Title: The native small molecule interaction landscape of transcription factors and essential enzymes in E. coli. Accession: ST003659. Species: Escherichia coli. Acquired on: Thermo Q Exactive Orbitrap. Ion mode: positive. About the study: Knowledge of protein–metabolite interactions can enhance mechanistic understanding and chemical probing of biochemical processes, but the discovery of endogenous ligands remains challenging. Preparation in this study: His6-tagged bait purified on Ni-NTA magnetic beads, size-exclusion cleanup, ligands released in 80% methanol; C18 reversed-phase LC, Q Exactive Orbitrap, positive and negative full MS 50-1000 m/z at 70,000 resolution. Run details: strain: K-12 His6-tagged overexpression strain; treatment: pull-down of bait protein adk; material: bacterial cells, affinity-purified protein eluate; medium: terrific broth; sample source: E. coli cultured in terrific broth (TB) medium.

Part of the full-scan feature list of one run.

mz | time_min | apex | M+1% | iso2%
265.134 | 0.54 | 1.4e5 | - | -
265.364 | 0.69 | 1.3e5 | - | -
257.219 | 0.76 | 1.4e5 | - | -
184.888 | 0.82 | 2.2e5 | - | -
224.881 | 0.82 | 1.5e5 | - | -
144.927 | 0.84 | 6.0e5 | - | -
250.891 | 0.84 | 3.3e5 | - | -
327.855 | 0.84 | 3.1e5 | - | -
326.858 | 0.84 | 3.0e5 | - | -
290.883 | 0.84 | 2.9e5 | - | -
261.884 | 0.84 | 2.8e5 | - | -
260.886 | 0.84 | 2.7e5 | - | -
221.892 | 0.84 | 2.6e5 | - | -
202.068 | 0.84 | 2.3e5 | - | -
220.894 | 0.84 | 2.2e5 | - | -
393.827 | 0.84 | 1.6e5 | - | -
286.865 | 0.84 | 1.4e5 | - | -
128.953 | 0.86 | 1.2e8 | 1 | 1
234.917 | 0.86 | 4.5e7 | - | -
274.909 | 0.86 | 3.9e7 | - | -
168.946 | 0.86 | 2.2e7 | - | -
340.881 | 0.86 | 2.1e7 | - | -
380.873 | 0.86 | 1.2e7 | - | -
318.899 | 0.86 | 8.9e6 | - | -
446.845 | 0.86 | 8.6e6 | - | -
402.881 | 0.86 | 6.5e6 | - | -
424.863 | 0.86 | 5.5e6 | - | -
124.109 | 0.86 | 5.4e6 | 7 | -
296.917 | 0.86 | 5.2e6 | - | -
486.838 | 0.86 | 4.8e6 | - | -
208.938 | 0.86 | 3.8e6 | - | -
186.109 | 0.86 | 2.1e6 | - | -
184.919 | 0.86 | 1.4e5 | - | -
140.104 | 0.90 | 4.1e6 | - | -
301.224 | 0.92 | 1.4e6 | - | -
1336.344 | 0.92 | 4.3e5 | - | -
850.072 | 0.92 | 4.0e5 | - | -
323.206 | 0.92 | 3.8e5 | - | -
239.224 | 0.94 | 1.6e9 | 13 | 33
297.183 | 0.94 | 6.6e7 | 14 | 67
219.242 | 0.94 | 2.1e7 | 14 | -
240.222 | 0.94 | 1.1e7 | - | -
160.086 | 0.94 | 1.0e7 | 8 | 34
277.201 | 0.94 | 8.6e6 | 12 | 27
279.263 | 0.94 | 8.2e6 | 17 | -
255.219 | 0.94 | 7.2e6 | 14 | 28
301.177 | 0.94 | 6.9e6 | 12 | -
242.218 | 0.94 | 3.5e6 | 14 | -
494.235 | 0.94 | 2.4e6 | - | -
492.238 | 0.94 | 1.6e6 | - | -
222.086 | 0.94 | 5.1e5 | - | -
241.121 | 0.94 | 5.1e5 | - | -
241.320 | 0.94 | 4.7e5 | - | -
319.135 | 0.96 | 1.1e6 | - | -
263.109 | 0.96 | 4.7e5 | - | -
393.172 | 0.96 | 3.9e5 | - | -
244.870 | 0.98 | 2.8e6 | - | -
246.867 | 0.98 | 2.0e6 | - | -
245.099 | 0.98 | 1.7e6 | - | -
120.940 | 0.98 | 1.5e6 | - | -
178.898 | 0.98 | 1.4e6 | - | -
257.098 | 0.98 | 1.1e6 | - | -
198.063 | 0.98 | 9.2e5 | - | -
138.906 | 0.98 | 7.6e5 | - | -
279.080 | 0.98 | 6.8e5 | - | -
189.073 | 0.98 | 6.6e5 | - | -
233.099 | 0.98 | 3.1e5 | - | -
235.237 | 1.00 | 5.1e8 | 13 | -
118.123 | 1.00 | 4.5e8 | 7 | -
226.904 | 1.00 | 9.9e6 | - | -
350.834 | 1.00 | 6.9e6 | - | -
284.862 | 1.00 | 5.3e6 | - | -
352.831 | 1.00 | 4.3e6 | - | -
186.911 | 1.00 | 4.3e6 | - | -
236.235 | 1.00 | 3.6e6 | - | -
390.826 | 1.00 | 3.4e6 | - | -
228.901 | 1.00 | 3.1e6 | - | -
286.859 | 1.00 | 3.0e6 | - | -
392.823 | 1.00 | 2.8e6 | - | -
456.798 | 1.00 | 2.6e6 | - | -
200.125 | 1.00 | 2.5e6 | - | -
270.893 | 1.00 | 2.0e6 | - | -
458.795 | 1.00 | 2.0e6 | - | -
354.876 | 1.00 | 1.8e6 | - | -
164.930 | 1.00 | 1.6e6 | - | -
136.112 | 1.00 | 1.6e6 | - | -
119.120 | 1.00 | 1.6e6 | - | -
188.909 | 1.00 | 1.4e6 | - | -
304.027 | 1.00 | 1.4e6 | - | -
434.816 | 1.00 | 1.3e6 | - | -
203.088 | 1.00 | 1.2e6 | - | -
390.873 | 1.00 | 1.1e6 | - | -
324.902 | 1.00 | 1.0e6 | - | -
344.019 | 1.00 | 8.4e5 | - | -
416.876 | 1.00 | 8.3e5 | - | -
122.937 | 1.00 | 6.9e5 | - | -
272.891 | 1.00 | 5.7e5 | - | -
193.044 | 1.00 | 4.3e5 | - | -
141.102 | 1.00 | 3.5e5 | - | -
120.987 | 1.00 | 3.4e5 | - | -
